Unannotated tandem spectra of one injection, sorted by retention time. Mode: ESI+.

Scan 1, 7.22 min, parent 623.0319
mass,Abund [%]
623.0314,87.4
558.0150,33.2
541.0053,9.9
540.0042,100.0
478.9786,4.5
477.9855,39.9
475.9899,22.0
457.9801,6.7
455.9820,20.8
415.9665,12.0
413.9709,16.1
395.9596,4.5
393.9638,25.7
373.9572,5.0
353.9463,5.3
351.9507,10.1
331.9435,13.2
329.9487,5.3
291.9261,4.4
290.9158,5.7
289.9308,8.0
269.9233,4.3

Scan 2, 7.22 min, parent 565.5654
mass,Abund [%]
565.5644,5.3
328.3292,4.2
327.3269,15.4
312.3090,4.2
311.3030,25.6
310.2996,96.4
309.3166,15.4
300.2984,4.4
299.2939,21.6
283.2698,22.7
282.2672,100.0
281.2820,17.0

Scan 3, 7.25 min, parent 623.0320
mass,Abund [%]
623.0317,86.5
558.0157,34.2
541.0056,9.4
540.0041,100.0
477.9858,40.1
475.9898,24.8
457.9775,6.9
455.9831,22.9
415.9671,14.7
413.9702,16.4
393.9643,23.5
373.9570,4.4
353.9471,5.1
351.9518,9.8
333.9386,4.0
331.9431,12.6
329.9489,4.5
311.9377,4.1
291.9258,4.5
290.9153,4.2
289.9306,7.5
269.9229,4.8

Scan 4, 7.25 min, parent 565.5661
mass,Abund [%]
565.5654,5.2
328.3291,3.3
327.3267,17.8
311.3026,25.3
310.3001,97.5
309.3149,17.4
300.2965,3.9
299.2946,16.2
283.2708,21.7
282.2671,100.0
281.2828,18.6

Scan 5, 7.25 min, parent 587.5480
mass,Abund [%]
587.5478,100.0
586.0385,0.7
585.4630,0.8
559.0247,0.7
558.0164,3.9
531.2456,2.6
476.1824,1.5
475.9900,0.7
475.1822,1.2
455.9951,0.6
437.1897,0.9
419.1191,1.5
413.9681,0.8

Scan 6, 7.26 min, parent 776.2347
mass,Abund [%]
430.0816,10.0
429.0800,21.8
373.0907,7.6
372.0937,12.5
371.0926,24.4
361.0173,10.2
360.0189,17.0
359.0205,41.7
357.0589,19.0
356.0622,38.6
355.0616,100.0
341.0090,12.3
301.0457,9.2
300.0518,17.7
299.0499,56.0
297.0711,9.4
284.9966,28.6
281.0388,14.0
225.0267,10.4
223.0471,30.6
167.0336,8.6
149.0225,8.5

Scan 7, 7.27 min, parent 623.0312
mass,Abund [%]
623.0315,91.6
558.0145,30.6
541.0058,10.3
540.0044,100.0
478.9860,4.6
477.9856,41.0
475.9886,22.3
457.9783,6.2
455.9823,21.3
415.9667,14.2
413.9700,14.9
393.9632,24.1
373.9576,5.3
353.9482,4.2
351.9518,9.2
333.9391,4.7
331.9439,11.9
291.9268,4.4
290.9160,4.4
289.9312,7.3
287.9346,4.5
269.9243,3.9

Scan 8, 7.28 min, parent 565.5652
mass,Abund [%]
565.5650,3.0
328.3290,4.9
327.3259,17.8
311.3026,26.0
310.2996,98.7
309.3155,14.9
300.2982,4.2
299.2952,19.9
283.2696,28.4
282.2669,100.0
281.2823,17.9

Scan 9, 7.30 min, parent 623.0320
mass,Abund [%]
623.0319,91.1
559.0190,3.9
558.0163,32.9
541.0067,8.7
540.0041,100.0
477.9854,38.6
475.9900,21.2
457.9786,5.9
455.9829,18.5
415.9661,13.0
413.9711,14.3
395.9604,4.0
393.9640,24.7
373.9564,4.2
353.9467,5.0
351.9512,9.1
331.9443,12.3
329.9481,3.8
290.9144,5.0
289.9315,7.7
287.9349,4.7
269.9231,3.9

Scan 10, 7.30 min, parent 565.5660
mass,Abund [%]
565.5646,4.2
328.3319,5.0
327.3278,17.0
311.3018,23.9
310.3000,95.0
309.3148,13.3
300.2974,3.9
299.2935,18.3
283.2702,19.5
282.2668,100.0
281.2816,13.3

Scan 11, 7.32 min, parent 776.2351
mass,Abund [%]
445.1112,10.2
430.0812,10.2
429.0840,17.0
373.0868,7.7
371.0933,20.8
360.0199,17.2
359.0210,36.3
357.0581,14.4
356.0629,28.6
355.0615,100.0
341.0098,7.8
301.0474,10.5
300.0478,13.9
299.0512,37.4
284.9964,32.1
281.0395,13.0
266.9831,8.4
225.0286,10.1
224.0474,10.3
223.0464,30.8
167.0338,9.9
149.0234,7.9

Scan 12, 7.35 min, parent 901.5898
mass,Abund [%]
901.5920,100.0
659.3613,2.7
646.3469,2.7
645.3488,6.6
631.3279,1.3
538.4878,1.4
314.2680,1.3
313.2653,0.9

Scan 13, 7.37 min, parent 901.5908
mass,Abund [%]
901.5905,100.0
660.3671,2.2
659.3626,4.4
646.3492,1.5
645.3458,8.6
631.3270,0.7
538.4839,1.5
314.2645,1.1
313.2659,1.1
300.2508,1.8
299.2488,2.7

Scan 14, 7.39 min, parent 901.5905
mass,Abund [%]
901.5909,100.0
660.3641,1.0
659.3652,3.4
647.3586,1.2
646.3503,2.7
645.3485,9.4
631.3286,1.1
538.4960,1.2
537.4767,0.6
314.2656,1.3
313.2639,1.5
300.2479,1.5
299.2431,1.1
171.0460,0.6
145.0271,0.7
97.0005,0.6

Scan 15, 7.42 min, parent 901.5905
mass,Abund [%]
901.5898,100.0
659.3653,3.8
646.3423,2.7
645.3486,5.7
313.2612,1.4
299.2457,2.3

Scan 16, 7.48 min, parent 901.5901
mass,Abund [%]
901.5889,100.0
659.3606,2.9
646.3536,3.2
645.3506,4.8
313.2632,2.6
299.2429,2.6

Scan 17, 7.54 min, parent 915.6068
mass,Abund [%]
915.6069,100.0
674.3900,1.4
673.3792,2.9
646.3470,3.2
645.3465,7.1
552.4988,1.5
551.5029,1.1
328.2874,1.9
327.2853,1.4
300.2493,1.4
299.2502,1.1

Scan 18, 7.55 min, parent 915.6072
mass,Abund [%]
915.6057,100.0
673.3842,3.6
647.3584,1.0
646.3519,3.4
645.3480,6.8
328.2814,1.3
327.2778,1.8
299.2479,2.4

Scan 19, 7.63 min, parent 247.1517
mass,Abund [%]
165.0898,7.2
154.0497,4.1
149.0676,4.1
148.0646,21.9
125.0619,5.0
124.0613,100.0
120.0545,9.9
107.0317,12.7

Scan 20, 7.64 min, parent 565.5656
mass,Abund [%]
328.3314,6.1
327.3287,13.6
327.2787,5.0
311.3021,15.3
310.2995,69.1
309.3157,18.5
300.2967,6.4
299.2935,20.9
299.2474,5.9
283.2708,19.3
282.2675,100.0
281.2835,17.5
190.8860,4.1

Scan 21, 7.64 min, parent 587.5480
mass,Abund [%]
587.5480,100.0
586.0456,3.9
585.4761,2.5
558.0148,9.1
475.9981,2.6
437.1941,2.8

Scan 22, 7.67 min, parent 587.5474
mass,Abund [%]
587.5482,100.0
586.0380,2.8
584.3916,2.9
558.9772,2.6
558.0168,13.4
123.0169,2.6

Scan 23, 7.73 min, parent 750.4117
mass,Abund [%]
712.3883,21.5
711.3826,47.0
710.3862,53.8
709.3821,100.0
693.3337,3.4
569.3186,3.1
513.2552,4.1

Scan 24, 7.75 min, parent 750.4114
mass,Abund [%]
713.3926,4.6
712.3871,21.4
711.3824,57.2
710.3842,54.2
709.3807,100.0
693.3568,3.0
513.2491,3.2
124.0605,4.5
105.0419,3.2

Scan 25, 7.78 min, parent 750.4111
mass,Abund [%]
713.3901,3.3
712.3866,17.2
711.3818,53.6
710.3863,44.2
709.3819,100.0
693.3563,3.1
124.0614,7.9
122.0690,3.3

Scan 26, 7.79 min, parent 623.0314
mass,Abund [%]
623.0308,84.8
558.0152,32.8
541.0072,9.6
540.0043,100.0
513.2530,4.9
477.9850,41.5
475.9900,20.7
457.9779,7.1
455.9824,20.6
415.9670,12.6
413.9714,14.5
393.9638,24.3
373.9584,5.0
353.9467,5.6
351.9508,9.9
331.9445,14.5
329.9482,4.3
291.9259,4.0
290.9162,4.5
289.9308,7.0
287.9370,4.6
125.9659,4.4

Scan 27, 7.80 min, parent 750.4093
mass,Abund [%]
713.3854,4.5
712.3866,17.6
711.3821,53.3
710.3861,48.2
709.3833,100.0
693.3523,3.9
124.0610,3.8

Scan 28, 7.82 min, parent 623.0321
mass,Abund [%]
623.0317,83.8
558.0157,33.1
541.0074,9.3
540.0046,100.0
477.9855,38.0
475.9891,23.3
457.9789,5.5
455.9838,21.1
415.9666,11.1
413.9706,13.1
395.9595,4.0
393.9634,23.1
373.9539,4.3
353.9454,4.2
351.9506,9.0
331.9449,10.7
329.9495,4.1
291.9269,4.0
290.9160,4.4
289.9332,5.9
269.9240,4.0
125.9653,5.0

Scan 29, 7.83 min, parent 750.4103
mass,Abund [%]
713.3899,4.1
712.3852,21.7
711.3815,55.3
710.3856,56.1
709.3835,100.0
693.3484,3.5

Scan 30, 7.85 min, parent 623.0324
mass,Abund [%]
623.0317,81.8
558.0143,31.2
541.0068,8.3
540.0043,100.0
477.9850,39.0
475.9882,20.4
457.9790,4.8
455.9824,18.6
415.9671,13.8
413.9704,14.0
395.9600,4.1
393.9643,23.5
373.9572,4.9
353.9466,4.2
351.9507,8.3
331.9444,10.8
329.9492,4.1
290.9146,3.9
289.9316,6.8
287.9350,4.9
269.9240,4.2
125.9661,3.9

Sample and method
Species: Bacillus sp.
Mass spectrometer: impact HD
This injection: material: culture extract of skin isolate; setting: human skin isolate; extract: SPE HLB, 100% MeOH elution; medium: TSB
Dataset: Human Skin Microbiome Isolates
